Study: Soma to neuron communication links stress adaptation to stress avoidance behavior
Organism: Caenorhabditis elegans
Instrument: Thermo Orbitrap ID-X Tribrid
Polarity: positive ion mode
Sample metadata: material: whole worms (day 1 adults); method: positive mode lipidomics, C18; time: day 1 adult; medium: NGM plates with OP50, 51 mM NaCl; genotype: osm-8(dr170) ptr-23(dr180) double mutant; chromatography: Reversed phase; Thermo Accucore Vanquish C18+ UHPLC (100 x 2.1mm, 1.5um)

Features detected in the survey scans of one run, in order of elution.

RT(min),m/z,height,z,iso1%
2.50,414.3211,1.7e5,-,-
2.50,739.9712,1.5e5,-,-
2.53,440.2769,8.0e5,-,-
2.53,434.2381,2.5e5,-,-
2.53,722.5044,1.9e5,-,-
2.53,502.2737,1.7e5,-,-
2.53,350.3263,1.6e5,-,-
2.55,273.1847,3.3e5,-,-
2.55,678.4781,2.9e5,1,24
2.55,434.2746,2.7e5,-,-
2.55,258.2214,2.6e5,-,-
2.55,906.5121,1.9e5,-,-
2.58,580.3598,3.7e5,1,33
2.58,842.4528,2.3e5,-,-
2.58,692.4124,1.8e5,-,-
2.58,261.2423,1.4e5,-,-
2.60,326.3779,5.3e5,-,-
2.60,634.4521,3.2e5,1,39
2.60,372.3470,3.2e5,-,-
2.60,622.3706,3.2e5,1,40
2.60,655.3977,3.0e5,2,83
2.60,291.2317,2.0e5,-,-
2.60,357.1906,1.4e5,-,-
2.63,618.3760,7.3e5,1,41
2.63,432.2953,3.1e5,-,-
2.63,600.4680,1.6e5,-,-
2.63,354.3365,1.5e5,-,-
2.63,367.1725,1.5e5,-,-
2.63,365.3048,1.4e5,-,-
2.65,590.4259,4.1e5,1,33
2.68,512.4153,2.8e5,1,39
2.68,329.1569,1.7e5,-,-
2.68,396.2225,1.7e5,-,-
2.68,284.3310,1.6e5,-,-
2.68,327.1412,1.4e5,-,-
2.70,445.6359,7.3e5,3,74
2.70,506.2865,4.7e5,1,30
2.70,546.3997,3.8e5,1,39
2.70,556.4417,2.3e5,-,-
2.70,684.3864,1.9e5,-,-
2.70,450.3574,1.6e5,-,-
2.70,636.3861,1.5e5,-,-
2.70,368.2277,1.4e5,-,-
2.70,550.3220,1.3e5,-,-
2.73,306.2401,8.2e5,1,17
2.73,564.2948,3.6e5,1,27
2.73,570.8246,3.5e5,2,52
2.73,1334.8934,3.1e5,1,91
2.73,592.3264,2.8e5,-,-
2.73,394.2433,1.8e5,-,-
2.73,515.3840,1.5e5,-,-
2.73,339.1412,1.5e5,-,-
2.76,1165.7463,1.2e6,1,69
2.76,346.2739,6.0e5,1,21
2.76,662.4025,4.7e5,1,40
2.76,389.2537,3.5e5,3,59
2.76,424.3631,3.0e5,-,-
2.76,700.4180,2.3e5,1,51
2.76,363.2207,2.1e5,-,-
2.76,532.3115,1.4e5,-,-
2.78,502.3736,3.9e5,1,33
2.78,468.3891,2.9e5,1,31
2.78,708.4232,2.7e5,-,-
2.78,488.2741,2.5e5,-,-
2.81,325.2735,5.4e5,-,-
2.81,660.3866,2.6e5,-,-
2.81,594.3761,1.9e5,-,-
2.81,694.4074,1.7e5,1,41
2.83,504.3079,1.3e6,1,31
2.83,644.3922,5.5e5,1,42
2.83,458.3473,2.4e5,-,-
2.83,908.6196,1.9e5,-,-
2.83,380.3368,1.8e5,-,-
2.83,294.1909,1.7e5,-,-
2.83,714.4339,1.4e5,-,-
2.86,530.3214,1.5e6,1,28
2.86,568.3371,3.1e5,-,-
2.86,307.2630,3.1e5,-,-
2.86,393.7549,1.8e5,-,-
2.86,608.3928,1.6e5,-,-
2.86,764.4331,1.5e5,-,-
2.88,786.5029,5.3e5,1,50
2.88,592.3598,2.4e5,-,-
2.88,506.2960,1.8e5,-,-
2.91,400.3419,8.8e5,1,27
2.91,327.3368,1.5e5,-,-
2.93,272.2583,7.2e5,1,17
2.93,309.2786,6.3e5,1,23
2.93,570.8246,3.5e5,-,-
2.93,363.3104,1.5e5,-,-
2.96,322.2739,1.2e6,1,20
2.96,402.3575,8.7e5,1,28
2.96,457.3996,6.0e5,1,32
2.96,694.4285,3.5e5,1,43
2.96,610.3706,2.6e5,-,-
2.96,319.2841,2.4e5,-,-
2.96,318.2273,1.7e5,-,-
2.98,636.3865,7.2e5,1,34
2.98,710.4227,2.5e5,-,-
2.98,732.4229,1.7e5,-,-
2.98,478.2643,1.6e5,-,-
2.98,734.4392,1.4e5,-,-
2.98,397.3309,1.4e5,-,-
3.01,606.3761,1.2e6,1,36
3.01,615.3459,6.6e5,1,36
3.01,492.3246,3.3e5,-,-
3.01,423.2195,3.0e5,-,-
3.01,732.4441,2.9e5,-,-
3.01,475.2970,2.5e5,-,-
3.01,488.2741,2.3e5,-,-
3.01,356.3157,1.6e5,-,-
3.01,441.2997,1.5e5,-,-
3.03,557.2926,4.4e5,1,31
3.03,534.3542,1.8e5,-,-
3.03,490.3009,1.7e5,-,-
3.06,579.2744,2.9e5,-,-
3.06,703.9559,2.9e5,-,-
3.06,1335.8965,2.0e5,1,53
3.08,525.3532,3.8e5,-,-
3.11,526.4310,5.2e5,1,27
3.11,370.3677,4.0e5,-,-
3.11,746.4390,2.7e5,-,-
3.11,483.4082,1.8e5,-,-
3.11,275.2579,1.7e5,-,-
3.11,626.3812,1.6e5,-,-
3.11,506.3324,1.5e5,-,-
3.13,468.9709,4.4e5,3,88
3.13,670.4075,3.7e5,1,37
3.13,389.2536,3.7e5,3,50
3.13,660.4232,3.6e5,-,-
3.13,787.5260,2.6e5,2,110
3.13,518.3214,2.5e5,-,-
3.13,270.2789,2.3e5,-,-
3.13,1404.8984,1.8e5,1,125
3.16,676.4178,8.6e5,1,36
3.16,702.9527,8.2e5,2,84
3.16,525.6878,2.9e5,-,-
3.19,311.2943,4.1e5,1,20
3.19,755.4685,3.1e5,-,-
3.19,320.2559,2.2e5,-,-
3.19,622.4081,1.4e5,-,-
3.19,407.2473,1.4e5,-,-
3.21,339.2890,1.1e6,1,26
3.21,502.2901,7.6e5,-,-
3.21,482.4047,5.7e5,-,-
3.21,748.4553,2.0e5,-,-
3.21,661.4267,1.7e5,-,-
3.21,321.2786,1.6e5,-,-
3.21,369.1884,1.6e5,-,-
3.21,316.2844,1.5e5,-,-
3.24,438.3786,6.5e5,1,26
3.24,684.4229,6.2e5,1,35
3.24,1008.6999,6.0e5,1,58
3.24,1018.5812,2.0e5,-,-
3.24,443.3341,1.8e5,-,-
3.24,722.4388,1.7e5,-,-
3.24,759.4627,1.7e5,-,-
3.26,896.4629,1.1e6,1,45
3.26,608.3922,6.9e5,1,27
3.26,648.3864,4.3e5,1,35
3.26,529.3776,2.7e5,-,-
3.26,522.3287,2.4e5,-,-
3.26,633.3832,2.1e5,-,-
3.26,744.4440,1.7e5,-,-
3.26,674.4021,1.6e5,-,-
3.29,1057.7904,1.3e6,1,75
3.29,1050.7465,1.1e6,1,59
3.29,587.4522,7.6e5,-,-
3.29,594.3758,4.0e5,1,35
3.29,550.3745,3.2e5,-,-
3.29,567.3546,2.7e5,-,-
3.29,527.3865,2.3e5,-,-
3.29,360.3622,2.3e5,-,-
3.29,316.3208,1.6e5,-,-
3.29,627.3671,1.6e5,-,-
3.31,510.3552,6.6e5,-,-
3.31,758.4594,3.5e5,-,-
3.31,377.3258,3.5e5,1,26
3.31,350.3263,2.9e5,-,-
3.31,696.4233,2.5e5,-,-
3.31,734.4598,2.0e5,-,-
3.31,428.3731,1.7e5,-,-
3.31,936.5434,1.5e5,-,-
3.34,414.3575,1.1e6,1,25
3.34,708.4440,4.7e5,1,40
3.34,632.3915,4.1e5,1,30
3.34,659.4110,2.4e5,-,-
3.34,385.2217,1.7e5,-,-
3.36,786.5031,7.3e5,1,42
3.36,624.3866,6.0e5,1,39
3.36,394.3524,4.0e5,-,-
3.36,393.7550,1.7e5,-,-
3.41,502.2902,3.9e5,-,-
3.41,688.4176,2.7e5,1,52
3.41,918.5331,2.6e5,1,59
3.41,714.4336,2.2e5,-,-
3.41,770.4593,1.8e5,-,-
3.41,504.3163,1.7e5,-,-
3.41,345.1906,1.4e5,-,-
3.44,702.4335,6.8e5,1,37
